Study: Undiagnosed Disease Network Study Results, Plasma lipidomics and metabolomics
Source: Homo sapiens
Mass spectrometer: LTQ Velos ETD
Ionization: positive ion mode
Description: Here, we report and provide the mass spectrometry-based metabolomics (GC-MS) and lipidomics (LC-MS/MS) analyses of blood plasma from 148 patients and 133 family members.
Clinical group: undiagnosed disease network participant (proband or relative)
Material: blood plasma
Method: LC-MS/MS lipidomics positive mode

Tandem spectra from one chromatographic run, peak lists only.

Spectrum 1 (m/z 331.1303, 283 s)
Ion m/z;Abundance
83.0744;72
101.1130;40
174.9809;664
181.0259;50
227.0351;75
231.0390;390
271.2012;36
275.0409;999
301.0162;32
313.2700;112

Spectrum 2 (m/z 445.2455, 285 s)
Ion m/z;Abundance
165.1089;70
177.0142;93
205.0438;53
285.2843;37
333.2202;86
353.3573;104
355.1186;173
357.2147;71
362.9712;174
386.2604;94
387.3069;147
391.2984;40
402.9804;292
409.2361;345
427.3756;713
428.2641;442
429.1481;999

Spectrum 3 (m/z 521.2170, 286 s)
Ion m/z;Abundance
264.2400;212
265.3054;58
347.2887;80
409.1265;77
439.1413;36
461.1550;68
463.1350;88
485.2394;67
490.5473;33
502.4915;999
503.4780;516
504.4128;35

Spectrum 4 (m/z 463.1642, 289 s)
Ion m/z;Abundance
189.1530;74
245.1336;52
253.1070;108
275.0454;353
295.2773;33
313.2157;42
351.0893;193
380.7523;41
403.1783;549
404.2334;144
405.1006;55
406.2170;45
407.1565;999
408.2152;33
417.4354;41
419.2639;65
427.3124;133
437.0331;47
444.3491;148
445.3535;531
446.1252;121

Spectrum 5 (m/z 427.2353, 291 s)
Ion m/z;Abundance
93.9436;141
111.0433;178
128.9532;890
159.7992;140
262.9012;267
262.9816;999
286.8572;189
286.9419;174
310.0953;170
310.9088;160
318.8998;557
327.1590;146
342.7485;142
344.8772;537
404.1421;171
409.3161;189
411.3923;158

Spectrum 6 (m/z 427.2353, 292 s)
Ion m/z;Abundance
111.0787;50
129.0832;76
269.0570;593
279.2071;78
283.1861;137
287.2522;111
311.1785;111
313.3043;70
315.1530;63
318.3485;63
329.2301;69
338.9009;55
340.3017;70
342.0733;73
343.0286;184
344.2334;76
344.9499;629
367.0144;186
368.0373;49
369.0265;508
369.9135;88
381.1904;67
383.2000;133
391.2938;284
399.2716;50
408.3555;121
409.3800;999
410.4520;104

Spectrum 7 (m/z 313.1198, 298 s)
Ion m/z;Abundance
83.0362;642
175.0703;198
216.1087;34
227.0201;110
231.1740;36
253.2057;87
257.0363;999
269.0722;37
271.2441;99
277.2169;39
281.2330;80
283.2220;54
285.3470;39
295.1554;239
296.2647;74
299.2432;73

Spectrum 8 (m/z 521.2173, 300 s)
Ion m/z;Abundance
264.2058;222
265.2290;74
279.3013;39
280.1540;75
282.2290;35
347.2251;137
437.0912;31
438.9459;41
461.0069;72
463.1101;68
477.1102;50
485.3092;48
489.3170;50
494.9729;43
502.4637;999
503.4968;677
504.2642;48

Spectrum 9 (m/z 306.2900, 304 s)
Ion m/z;Abundance
99.9332;39
121.9916;60
132.0389;144
145.0234;58
147.1236;58
170.1313;82
180.0953;74
187.1369;166
188.0599;50
204.9172;58
208.2289;64
210.1713;53
218.9617;130
220.9962;638
224.2396;47
233.1066;64
236.2402;87
237.0304;56
246.1838;225
248.2254;134
250.2990;176
258.3137;105
262.1093;72
263.9551;178
267.2662;65
270.1866;215
288.2371;999
289.2151;334

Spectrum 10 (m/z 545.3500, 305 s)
Ion m/z;Abundance
217.2144;84
303.1538;77
369.3175;67
377.2360;150
391.3216;216
409.3357;77
423.2319;327
427.1179;85
432.4649;72
447.2194;134
455.3720;139
460.0895;349
460.8329;284
462.9327;392
484.3908;119
485.2069;435
487.1724;513
488.0340;894
488.7443;82
489.3755;116
491.7702;69
501.0889;291
509.1119;138
510.2744;215
513.3734;429
518.8542;100
527.3465;999
528.4510;251

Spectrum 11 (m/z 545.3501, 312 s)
Ion m/z;Abundance
266.1678;101
317.2971;103
359.2450;158
375.2117;304
391.4100;117
393.1058;139
423.4671;742
428.1375;183
455.4131;179
459.4495;129
460.2281;270
460.9388;214
462.9719;273
471.9077;180
478.8241;228
485.1435;999
486.6825;480
487.3914;393
488.2420;221
489.0515;274
499.0666;257
501.2306;244
509.7634;109
513.4745;421
518.9222;250
526.8947;756
527.5247;668
528.3116;265

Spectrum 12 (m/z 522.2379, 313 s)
Ion m/z;Abundance
264.2804;86
265.2553;118
279.2655;194
280.2428;62
329.3915;50
330.2836;39
347.2505;579
348.2556;403
435.3608;36
437.0055;104
440.2040;58
441.1413;31
449.1193;733
461.9907;95
464.1575;124
466.1406;68
467.5125;33
468.3489;48
478.1956;32
485.5033;97
486.4273;97
491.5712;37
503.4791;999
504.4252;553
505.2708;256
513.3974;44

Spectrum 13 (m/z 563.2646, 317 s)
Ion m/z;Abundance
101.0222;143
128.9535;395
164.9221;219
167.0143;134
177.0596;153
238.0128;167
362.9213;157
505.2854;225
511.8865;121
563.2686;999

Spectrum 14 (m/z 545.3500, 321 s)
Ion m/z;Abundance
129.0690;63
276.3449;64
295.1072;44
299.3469;44
323.1908;48
374.2035;49
375.1994;61
377.2152;41
395.8310;68
447.2050;59
455.0195;47
460.2920;76
461.0306;281
463.0331;233
474.2016;50
478.3806;999
481.3234;49
485.2162;187
486.5577;380
487.3185;167
489.2875;59
501.2365;160
503.0279;70
510.4155;46
513.3507;115
527.3145;466
528.3115;144
545.3531;335

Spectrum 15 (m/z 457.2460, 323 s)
Ion m/z;Abundance
117.0830;64
135.1756;48
191.2333;44
233.0852;73
252.2917;43
285.2313;62
321.3552;56
327.2021;113
339.1011;68
341.2477;98
369.3442;91
372.2641;235
373.1858;75
375.1025;150
390.7847;140
397.1016;450
398.6816;275
399.4041;531
407.4272;45
411.3723;258
413.2612;149
421.3204;116
425.3634;97
427.1017;88
430.1221;46
438.8141;240
439.4871;999
440.5250;146

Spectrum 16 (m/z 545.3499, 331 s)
Ion m/z;Abundance
217.1547;105
219.2373;59
329.9744;115
357.1882;138
358.3554;66
437.4146;173
445.4100;60
460.1460;67
460.9054;110
462.9220;346
468.2589;78
469.4177;121
471.1796;96
478.3325;470
478.9976;418
485.0091;531
486.2385;203
487.2243;519
488.3436;91
501.3180;424
503.3281;57
504.2581;68
509.1702;129
511.0998;69
513.2407;234
526.1703;260
527.4585;999
528.2195;134

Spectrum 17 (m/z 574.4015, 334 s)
Ion m/z;Abundance
327.0211;65
375.1823;69
385.3170;85
412.3262;57
428.9783;51
430.3639;56
431.1735;354
485.1655;120
487.2486;999
489.2289;178
490.0880;93
492.0717;49
493.0140;145
507.3719;67
511.2573;95
514.2304;140
515.2786;171
516.3430;134
517.2223;63
531.0790;61
538.4897;67
539.3429;89
542.2663;86
555.5990;93
556.4236;666
557.3037;298
565.3530;74
566.2233;54

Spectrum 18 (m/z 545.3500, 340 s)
Ion m/z;Abundance
251.7347;156
271.1876;113
313.2162;339
357.2133;221
372.1828;182
403.2282;135
404.0043;160
429.3205;497
430.3913;224
441.3412;137
444.8770;317
445.5185;140
450.3512;147
457.2780;226
460.1960;489
461.1554;166
463.0813;999
464.0482;228
485.1245;318
487.2858;392
487.9203;179
491.5914;253
501.3663;325
502.2886;104
503.4316;125
519.2128;210
526.8369;172
527.4463;666

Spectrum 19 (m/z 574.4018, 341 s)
Ion m/z;Abundance
128.9536;148
164.9211;81
216.8581;61
316.3315;48
319.1097;76
358.1493;61
375.1718;999
410.8483;99
416.8968;51
431.2338;726
434.8201;58
487.2983;175
544.2030;56

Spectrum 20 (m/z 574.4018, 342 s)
Ion m/z;Abundance
385.1152;44
431.2695;338
454.2683;43
455.3534;38
459.3909;34
462.7658;32
471.1204;45
487.2083;999
488.9407;93
491.9848;59
493.1284;124
502.0724;50
513.1624;52
514.2255;114
515.2752;134
516.4066;76
517.2540;53
528.4467;46
530.1543;61
539.4271;36
555.3938;72
556.4286;372
557.3763;231

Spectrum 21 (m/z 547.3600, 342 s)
Ion m/z;Abundance
104.9893;225
128.9537;999
132.1758;284
133.0857;259
178.9627;232
262.2533;529
265.3237;243
374.3792;230
377.1953;565
419.7316;255
435.4222;220
455.1854;365
528.5135;445

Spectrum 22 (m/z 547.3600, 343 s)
Ion m/z;Abundance
221.1779;53
276.2166;48
291.3329;45
305.2123;108
323.3463;79
353.3866;62
379.2325;56
399.4178;47
407.1941;56
432.0169;115
433.2844;73
446.9017;90
455.3494;100
460.2997;77
461.9250;103
463.1393;146
465.2238;160
487.5091;205
488.8781;273
489.4869;162
502.9612;113
511.3755;158
515.4294;57
528.5671;356
529.5190;999
530.4850;532
538.3599;118
539.4369;61

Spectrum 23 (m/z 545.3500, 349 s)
Ion m/z;Abundance
184.0539;241
281.1884;166
318.8718;87
343.2785;97
371.3688;274
383.2337;73
385.1233;99
393.2435;184
402.1219;97
416.4450;145
425.0728;127
443.3295;136
445.1710;399
454.4126;97
463.1640;295
474.5453;94
485.3283;409
485.9757;187
487.2982;547
491.4127;154
499.5298;112
503.2279;102
505.3453;169
513.9119;70
525.6254;99
526.7671;268
527.4417;999
528.1852;99

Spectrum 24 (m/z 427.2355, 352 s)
Ion m/z;Abundance
129.0627;94
185.1925;51
241.2118;73
247.1635;47
267.1772;80
269.2871;607
281.2686;44
287.1506;184
301.2894;66
311.3224;51
315.2542;239
322.3622;48
337.3466;58
340.3083;99
342.0144;104
343.1440;92
345.1605;999
367.2274;153
369.1322;427
381.3708;121
382.4512;76
383.1846;43
385.2587;108
391.3417;174
392.4011;45
409.4263;784
410.3720;113
418.9308;73

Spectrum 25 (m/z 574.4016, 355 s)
Ion m/z;Abundance
319.1109;30
375.1719;999
420.3680;32
431.2343;747
455.1883;72
487.2977;178
555.3367;38

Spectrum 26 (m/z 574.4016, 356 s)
Ion m/z;Abundance
375.2214;48
419.3891;89
420.3509;150
431.1960;237
451.3617;269
452.3490;682
455.5047;46
484.5529;33
487.2999;999
514.2015;43
515.2393;30
516.2967;53
517.2856;52
524.8556;33
542.3913;52
555.6381;88
556.4614;240
557.4155;81

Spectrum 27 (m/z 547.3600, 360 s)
Ion m/z;Abundance
91.8829;469
94.8667;424
99.0711;395
113.8409;448
128.9534;999
179.9576;464
194.7820;449
255.0171;399
258.0363;423
260.7648;375
262.2519;932
308.2792;419
377.1950;675
396.4265;491
415.9002;403
469.3495;435
469.6940;486
488.4212;531
515.0929;456
528.5084;814

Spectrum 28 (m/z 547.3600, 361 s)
Ion m/z;Abundance
163.0292;44
177.1143;42
263.1574;38
281.3031;39
386.3101;47
417.2521;61
431.2096;66
462.6671;57
465.2766;71
471.4880;76
473.0749;71
485.2872;39
487.3027;306
488.3616;171
489.2302;191
490.3041;55
503.0121;112
504.1419;51
511.4431;123
515.3772;104
517.7247;55
520.9036;50
528.7300;501
529.5013;999
530.4278;542
538.2644;176
539.1188;116
547.3537;857

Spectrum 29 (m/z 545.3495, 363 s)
Ion m/z;Abundance
168.0371;71
184.1318;197
185.9870;77
313.3171;51
458.4138;51
460.2943;66
483.2842;159
485.2639;162
487.1425;80
489.4180;36
501.2896;33
512.2888;44
512.9218;73
513.5700;56
525.6307;30
526.6463;240
527.4801;999

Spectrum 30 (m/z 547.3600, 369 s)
Ion m/z;Abundance
235.2218;91
265.2293;64
289.2167;56
293.1275;133
307.2686;81
336.2979;61
386.4306;99
405.3787;57
413.3560;115
415.4382;61
431.4170;72
463.0698;75
475.2199;64
485.5585;98
487.2787;805
488.3571;641
489.2406;283
489.8966;91
491.1250;159
503.3878;118
504.3606;64
505.2986;83
511.3687;118
515.3577;107
528.5173;386
529.5313;999
530.4603;456
538.7087;185

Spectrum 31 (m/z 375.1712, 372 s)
Ion m/z;Abundance
263.0469;446
319.1095;999
375.1720;581

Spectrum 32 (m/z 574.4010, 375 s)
Ion m/z;Abundance
93.8635;59
126.9147;55
126.9206;57
146.9824;120
172.9378;58
342.1324;63
375.1718;999
431.2342;531
440.3490;68
453.1634;62
457.2342;244
487.2958;165
495.9895;72
516.3092;132

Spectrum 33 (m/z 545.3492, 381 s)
Ion m/z;Abundance
124.9486;32
184.0461;940
185.0068;271
215.1262;48
255.2438;54
485.2809;62
487.3808;60
526.4825;61
527.3206;999
528.3701;34

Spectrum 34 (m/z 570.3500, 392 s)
Ion m/z;Abundance
104.1068;343
105.1102;61
133.0858;36
167.9798;102
184.0733;999
185.0771;287
185.9903;32
186.0777;147
509.2037;158
527.2135;56
551.3327;43
552.3340;55

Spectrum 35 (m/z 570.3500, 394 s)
Ion m/z;Abundance
184.0858;308
185.1143;106
186.1009;63
371.2660;88
485.2133;30
509.2562;527
510.2741;156
511.2864;63
512.4078;48
550.7554;64
551.4573;170
552.4089;999
553.4435;331

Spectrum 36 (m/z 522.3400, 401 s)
Ion m/z;Abundance
104.1068;33
184.0734;999
185.0771;395
186.0779;269
504.3359;38

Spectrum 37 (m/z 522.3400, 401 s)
Ion m/z;Abundance
184.0339;861
184.9995;374
186.0114;229
502.3531;40
503.3337;230
504.3057;999

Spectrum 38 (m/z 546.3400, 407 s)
Ion m/z;Abundance
104.1068;435
105.1100;112
167.9796;164
184.0733;999
185.0770;336
185.9901;64
186.0777;229
485.2039;224
503.2150;66
528.3359;109
546.3459;352

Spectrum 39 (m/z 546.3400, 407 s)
Ion m/z;Abundance
184.0752;311
185.0549;89
485.2232;92
527.3433;999
528.3543;544

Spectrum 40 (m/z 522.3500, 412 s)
Ion m/z;Abundance
104.1068;438
105.1102;137
184.0733;999
185.0770;363
186.0778;231
503.3323;41
504.3361;126
522.3459;478

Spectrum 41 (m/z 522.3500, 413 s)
Ion m/z;Abundance
184.0953;317
185.0951;126
186.0842;61
485.5259;32
502.4821;42
503.4095;756
504.3935;999

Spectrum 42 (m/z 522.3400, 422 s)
Ion m/z;Abundance
104.1068;447
105.1102;148
167.9797;65
184.0733;999
185.0771;380
186.0779;278
461.2039;283
504.3359;109
522.3458;266

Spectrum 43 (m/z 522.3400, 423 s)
Ion m/z;Abundance
184.0730;170
185.0834;60
186.0866;50
461.2241;260
502.4402;43
503.4488;56
504.3573;999

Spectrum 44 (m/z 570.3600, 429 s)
Ion m/z;Abundance
184.0291;849
509.2935;96
510.2677;654
511.3212;257
552.3372;999
553.3974;107

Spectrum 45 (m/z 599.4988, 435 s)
Ion m/z;Abundance
184.0056;137
261.9911;42
273.0918;655
274.1631;126
319.1652;59
349.0241;111
375.1555;85
469.5122;75
470.1710;999
496.1845;78
514.2099;125
515.2840;63
517.3003;346
518.2853;129
519.1937;50
523.3802;38
526.2647;536
538.2742;44
539.3087;96
540.3046;53
541.3547;144
542.2934;83
543.1484;73
567.4373;72
568.5266;46
581.3602;377
582.4319;242
590.8563;76

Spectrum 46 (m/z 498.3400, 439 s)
Ion m/z;Abundance
104.1068;47
184.0732;999
185.0769;425
186.0777;310

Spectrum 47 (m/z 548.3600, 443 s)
Ion m/z;Abundance
184.0614;157
185.0572;73
186.0624;38
528.4014;34
529.4340;212
530.3866;999

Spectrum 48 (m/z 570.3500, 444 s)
Ion m/z;Abundance
184.0419;184
510.2918;109
511.2949;89
552.3658;999
553.4451;115

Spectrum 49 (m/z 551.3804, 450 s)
Ion m/z;Abundance
146.9819;916
346.3336;548
368.3154;58
492.3077;999
551.3820;208

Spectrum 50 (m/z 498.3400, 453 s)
Ion m/z;Abundance
104.1069;393
105.1102;135
184.0734;999
185.0771;349
186.0779;231
479.3324;36
480.3357;90
498.3464;211

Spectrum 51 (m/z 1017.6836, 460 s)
Ion m/z;Abundance
104.1068;166
184.0732;999
478.3293;49
496.3396;258
522.3557;62
